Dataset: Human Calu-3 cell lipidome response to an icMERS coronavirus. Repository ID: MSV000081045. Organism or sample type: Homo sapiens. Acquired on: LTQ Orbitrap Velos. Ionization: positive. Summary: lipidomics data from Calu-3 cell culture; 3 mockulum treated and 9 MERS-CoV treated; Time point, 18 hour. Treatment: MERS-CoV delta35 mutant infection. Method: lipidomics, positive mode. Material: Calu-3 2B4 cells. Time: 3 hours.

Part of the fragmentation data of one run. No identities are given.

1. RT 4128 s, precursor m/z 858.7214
strong (>30%): 183.980 717.747
medium (5-30%): 184.982 186.002 840.841 841.804
weak (<5%): 576.455 601.650 602.672 673.685 675.683 798.897 799.690 815.820 839.960

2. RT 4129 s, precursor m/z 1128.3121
strong (>30%): 149.045 221.084 225.043 281.051 285.010 299.061 341.017 355.070 359.028
medium (5-30%): 147.066 207.032 222.085 239.095 266.999 282.051 342.017 356.070 360.029

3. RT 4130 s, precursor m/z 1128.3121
strong (>30%): 149.045 221.084 225.043 281.051 285.010 299.062 341.018 355.070 359.029
medium (5-30%): 147.066 207.033 239.095 266.999 326.966 344.976 400.985 415.037 429.088

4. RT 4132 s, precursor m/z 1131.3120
strong (>30%): 149.045 221.084 225.043 281.051 282.051 285.009 299.061 341.017 342.018 355.070 356.070 357.068 359.028
medium (5-30%): 147.066 222.085 239.095 343.015 360.028

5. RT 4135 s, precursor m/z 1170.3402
strong (>30%): 498.464 588.525 879.816 908.674 919.707 1085.915 1108.945 1110.649 1129.117 1135.149 1136.141 1153.250
medium (5-30%): 559.537 560.447 983.289 999.124 1086.989 1117.511

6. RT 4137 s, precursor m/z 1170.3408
strong (>30%): 560.510 561.578 967.020 1026.446 1051.994 1107.961 1152.218
medium (5-30%): 532.675 729.757 787.025 848.585 860.718 878.937 938.230 952.024 1070.798 1110.003 1153.327

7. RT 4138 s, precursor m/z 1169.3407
strong (>30%): 560.498 1109.067 1151.275
medium (5-30%): 532.449 557.681 561.444 730.778 801.706 854.547 872.066 886.919 956.388 1016.604 1067.183 1109.748 1112.049 1132.847 1134.294

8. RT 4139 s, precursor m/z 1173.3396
strong (>30%): 546.561 897.067 920.883 1085.574 1088.649 1111.273 1113.205 1114.206 1115.408 1155.232 1156.125
medium (5-30%): 528.385 586.615 590.382 612.745 733.850 905.772 927.020

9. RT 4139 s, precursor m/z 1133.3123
strong (>30%): 149.045 221.084 222.084 223.080 225.043 281.051 283.047 341.018 342.015 343.016 355.069 356.069 357.067 361.025 552.607 553.612 580.639 581.643

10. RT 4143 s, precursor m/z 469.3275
strong (>30%): 329.198 451.250
medium (5-30%): 147.013 185.057 213.169 227.160 272.264 347.339 353.355 409.355 410.270 411.429 433.411 452.370 460.339
weak (<5%): 261.935 292.805 424.343

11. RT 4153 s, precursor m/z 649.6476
strong (>30%): 155.034 169.074 183.091 197.143 211.141 225.239 239.176 253.313 297.285 337.372 375.405 393.384
medium (5-30%): 127.118 140.992 257.303 267.235 281.274 631.681

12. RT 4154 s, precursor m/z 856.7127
strong (>30%): 184.009
medium (5-30%): 535.537 839.814
weak (<5%): 523.582 583.546 592.538 611.602 839.055

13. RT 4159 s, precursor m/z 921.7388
strong (>30%): 575.564 576.565 904.809
medium (5-30%): 311.204 621.565 622.629 649.634 650.575 903.781
weak (<5%): 293.196 312.247 339.343 573.621 601.595 861.628 862.790 886.920

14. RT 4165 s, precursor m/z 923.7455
strong (>30%): 576.614 577.614 578.631 906.876
medium (5-30%): 311.272 312.245 575.581 623.593 624.625 649.653 650.599 651.722 652.713 905.305 905.935
weak (<5%): 648.692 838.797 888.855

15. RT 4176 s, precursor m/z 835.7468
strong (>30%): 551.667 564.624 711.775 776.776 779.933 817.927 818.883
medium (5-30%): 313.363 523.635 533.649 538.606 549.601 552.630 561.677 562.753 563.639 569.642 816.965

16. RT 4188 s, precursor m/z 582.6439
strong (>30%): 563.786
weak (<5%): 564.827

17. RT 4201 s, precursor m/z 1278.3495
strong (>30%): 281.081 355.016 356.070 357.106 429.083 430.132
medium (5-30%): 282.020 299.086 324.966 327.100 341.016 342.015 343.002 431.164 503.173 504.125 505.210 1278.361

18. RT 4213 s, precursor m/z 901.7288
strong (>30%): 573.612 645.621 883.911 884.955
medium (5-30%): 351.289 550.625 551.636 578.689 579.682 601.642 602.682 604.697 617.571 623.648 627.671 628.681 629.681 673.760

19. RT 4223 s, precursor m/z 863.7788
strong (>30%): 533.672 551.701 589.615 847.008
medium (5-30%): 313.316 552.540 563.737 564.624 566.592 575.698 577.537 578.730 579.740 588.720 590.741 607.708 845.266 846.308

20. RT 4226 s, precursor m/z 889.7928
strong (>30%): 313.295 551.557 577.650 579.576 589.622 871.839 872.887
medium (5-30%): 533.600 559.585 578.683 580.641 590.693 602.645 607.626 615.653 616.586 633.795 854.894

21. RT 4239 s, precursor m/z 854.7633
strong (>30%): 184.073
medium (5-30%): 185.075 265.879 532.677 538.738 550.492 551.493 571.479 572.473 573.481 575.504 576.506 577.509 579.529 598.489 599.492 600.501 601.502

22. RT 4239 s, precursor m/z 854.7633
strong (>30%): 509.588 510.574 572.558 597.610 598.598 599.672 838.924
medium (5-30%): 571.567 573.583 574.613 576.680 596.642 600.587 601.651 609.571 610.695 626.678 837.950

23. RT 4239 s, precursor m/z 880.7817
strong (>30%): 536.644 597.613 598.616 599.599 600.613 624.626 625.620 626.607
medium (5-30%): 535.609 575.568 576.624 577.682 578.652 601.583 602.710 623.604 627.616 864.851

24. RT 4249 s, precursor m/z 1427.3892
strong (>30%): 341.066 355.079 356.058 357.120 429.092 430.114 431.185 503.131 504.255
medium (5-30%): 325.066 326.964 342.083 343.001 359.172 432.123 505.213 1394.248 1409.375

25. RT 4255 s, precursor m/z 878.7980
strong (>30%): 577.573 578.575 579.571 604.620 605.590 819.695 861.857
medium (5-30%): 537.560 538.687 565.613 566.682 573.559 580.582 595.420 597.513 603.583 607.582 623.568

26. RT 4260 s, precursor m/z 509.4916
strong (>30%): 155.035 225.220 263.221 269.243 281.219 451.002 491.247
medium (5-30%): 99.115 113.013 127.027 141.071 169.063 183.183 211.103 229.223 253.180 452.058 492.433

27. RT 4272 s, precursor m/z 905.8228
strong (>30%): 604.689 605.689 606.664
medium (5-30%): 601.635 603.686 621.630 649.675 888.014 888.978
weak (<5%): 577.701 579.690

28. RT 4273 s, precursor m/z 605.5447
strong (>30%): 265.251 266.234
medium (5-30%): 134.999 149.050 151.070 163.066 165.088 247.216 248.213 267.206 293.261 321.282 322.271 339.292 340.287 530.541 531.551 548.573

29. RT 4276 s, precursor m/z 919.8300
strong (>30%): 577.622 603.702 859.845
medium (5-30%): 313.272 563.654 578.688 579.590 590.787 604.697 605.590 635.595 637.668 649.576 663.665 864.015 900.981 901.901 902.829

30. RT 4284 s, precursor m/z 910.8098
strong (>30%): 184.073 604.537 605.541 626.522 627.523
medium (5-30%): 203.998 207.816 208.871 302.252 336.378 382.137 427.678 492.703 580.526 582.430 603.510 628.530 661.963

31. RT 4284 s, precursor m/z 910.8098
strong (>30%): 563.612 564.578 565.589 627.581 893.859
medium (5-30%): 610.594 611.590 625.587 626.564 628.594 650.606 651.611 652.564 653.620 893.079
weak (<5%): 311.219 312.219 624.563

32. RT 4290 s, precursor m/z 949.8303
strong (>30%): 603.627 604.633 619.637 665.688 931.910 932.971
medium (5-30%): 313.264 369.326 577.658 578.640 602.605 650.723 651.701 653.667 667.778 679.701 693.741 931.062

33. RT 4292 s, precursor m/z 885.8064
strong (>30%): 538.604 868.879
medium (5-30%): 536.699 537.606 579.602 601.607 603.574 611.604 612.629 626.622 628.654 629.638 868.025
weak (<5%): 289.185 535.594 564.634 625.706 627.601

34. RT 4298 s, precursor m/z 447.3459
strong (>30%): 141.049 289.128 307.140
medium (5-30%): 85.051 99.033 148.889
weak (<5%): 83.020 429.325 431.233

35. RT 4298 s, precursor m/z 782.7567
strong (>30%): 184.073
medium (5-30%): 146.982 577.519 599.500
weak (<5%): 125.000 509.456 523.466 537.489 723.482

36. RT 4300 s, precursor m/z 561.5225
strong (>30%): 289.318 307.335
medium (5-30%): 121.143 123.073 135.055 137.125 149.050 151.124 163.106 165.138 177.118 191.150 205.244 219.272 237.293 279.300 295.343 543.700

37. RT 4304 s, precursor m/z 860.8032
strong (>30%): 184.073
medium (5-30%): 185.077 313.337
weak (<5%): 99.883 118.031 166.923 221.243 266.859 412.205 509.416 622.477 635.219 807.370

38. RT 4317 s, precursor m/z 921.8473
strong (>30%): 577.676 579.607 592.663 593.748 605.713 621.708 622.675 637.745 862.068 903.029 904.018
medium (5-30%): 589.664 591.767 604.718 620.714 639.744 665.703 905.068

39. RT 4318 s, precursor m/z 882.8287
strong (>30%): 579.658 580.671 581.663 582.633 583.640 599.639 607.705 608.689 609.685 627.731
medium (5-30%): 551.671 552.626 577.744 578.668 601.639 605.664 606.669 865.935

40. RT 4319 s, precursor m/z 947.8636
strong (>30%): 603.638 605.757 887.934
medium (5-30%): 577.819 618.801 619.767 627.612 631.695 648.730 649.624 663.593 664.713 665.691 677.800 691.845 929.016 930.125 931.064

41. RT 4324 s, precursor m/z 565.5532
strong (>30%): 155.116 169.210 225.180 239.268 253.267 281.307 297.324 309.340 547.526
medium (5-30%): 113.054 127.057 141.110 183.162 197.203 263.288 308.364 325.359 548.504

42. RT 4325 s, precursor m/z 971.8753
strong (>30%): 953.878 954.947
medium (5-30%): 313.311 604.719 622.718 639.641 641.745 642.717 643.682 649.644 650.627 656.743 669.681 671.808 672.661 701.730 703.809 911.887

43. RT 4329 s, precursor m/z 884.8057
strong (>30%): 599.628 627.649
medium (5-30%): 240.271 600.645 601.654 602.731 628.673 867.967
weak (<5%): 268.330 341.332 537.643 867.135

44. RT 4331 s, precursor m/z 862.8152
strong (>30%): 563.537 577.577 589.670 605.610 845.847
medium (5-30%): 575.660 578.580 579.663 591.702 603.598 604.596 844.974
weak (<5%): 240.268 241.229 565.623 594.763 606.661 617.673

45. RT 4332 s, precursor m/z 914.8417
strong (>30%): 897.938
medium (5-30%): 564.651 565.656 566.678 567.640 587.724 612.637 613.650 629.703 631.656 640.697 641.760 655.652 659.656 896.003 897.030
weak (<5%): 630.691 657.795

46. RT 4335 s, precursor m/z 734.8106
strong (>30%): 183.956 717.180 717.844
medium (5-30%): 716.086
weak (<5%): 155.107 167.102 169.162 181.167 183.051 185.035 197.111 211.211 356.370 674.790

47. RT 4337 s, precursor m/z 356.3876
strong (>30%): 339.370
weak (<5%): 295.128

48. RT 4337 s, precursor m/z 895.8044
strong (>30%): 565.609
medium (5-30%): 313.252 369.294 592.622 593.614 594.614 607.624 611.573 625.594 627.600 639.629 653.634 655.623 877.879
weak (<5%): 295.208 595.628 608.621 621.654

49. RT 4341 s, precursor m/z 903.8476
strong (>30%): 603.621 604.638 886.961
medium (5-30%): 602.622 630.740 868.995 885.914
weak (<5%): 577.644 578.732 579.737 601.701 605.426 606.721 618.729 629.728 632.723

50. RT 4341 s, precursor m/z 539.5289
strong (>30%): 300.321 301.356
medium (5-30%): 127.080 141.169 155.053 225.205 226.132 264.250 281.228 282.272 283.350 297.364 298.270 299.293 521.518
weak (<5%): 142.087 156.206 227.240

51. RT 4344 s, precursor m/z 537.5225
strong (>30%): 225.167 263.245 281.280
medium (5-30%): 113.040 127.132 137.097 141.067 155.163 165.189 169.158 183.153 239.289 257.227 309.318
weak (<5%): 123.123 197.217 291.344 520.536

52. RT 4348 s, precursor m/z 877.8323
strong (>30%): 577.619 578.625 604.659
medium (5-30%): 576.729 603.672 606.681 860.884
weak (<5%): 575.673 579.624 580.691 605.684 860.095

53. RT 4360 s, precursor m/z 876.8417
strong (>30%): 577.636 603.668
medium (5-30%): 575.647 605.657 859.869
weak (<5%): 549.668 563.650 579.670 591.654

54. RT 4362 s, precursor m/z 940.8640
strong (>30%): 591.638 594.687 923.929
medium (5-30%): 563.608 593.660 595.667 641.683 653.637 655.641 667.757 923.305
weak (<5%): 613.669 638.730 639.648 654.637 657.656 681.697 683.725

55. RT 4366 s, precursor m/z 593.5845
strong (>30%): 281.354 309.351 575.605 576.709
medium (5-30%): 113.093 137.081 141.064 155.079 183.216 197.097 239.241 267.321 280.290 297.352 310.360 353.352 533.414 535.473

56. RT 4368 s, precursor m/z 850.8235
strong (>30%): 551.524 577.565
medium (5-30%): 549.549 579.554 605.524 833.830
weak (<5%): 578.461

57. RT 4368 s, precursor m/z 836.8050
strong (>30%): 184.073
medium (5-30%): 214.121 247.921 363.276 515.906 551.506 563.503 577.529 676.123 731.686 803.989
weak (<5%): 102.990

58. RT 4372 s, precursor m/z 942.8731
strong (>30%): 925.897
medium (5-30%): 593.693 594.705 595.696 640.712 641.682
weak (<5%): 592.676 612.685 613.656 643.745 654.784 655.744 657.727 668.737 669.725 924.144

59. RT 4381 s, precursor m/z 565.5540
strong (>30%): 155.085 253.307 281.298 291.274 297.223 309.287
medium (5-30%): 113.130 123.142 127.096 141.074 151.071 169.143 183.152 197.108 211.198 225.261 239.242 547.648

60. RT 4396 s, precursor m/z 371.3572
strong (>30%): 135.081 136.038 161.108 162.089 190.115 204.147 216.176 234.241 235.226 244.186 245.226 258.226 259.297 260.240 261.230 274.261 288.348 289.351
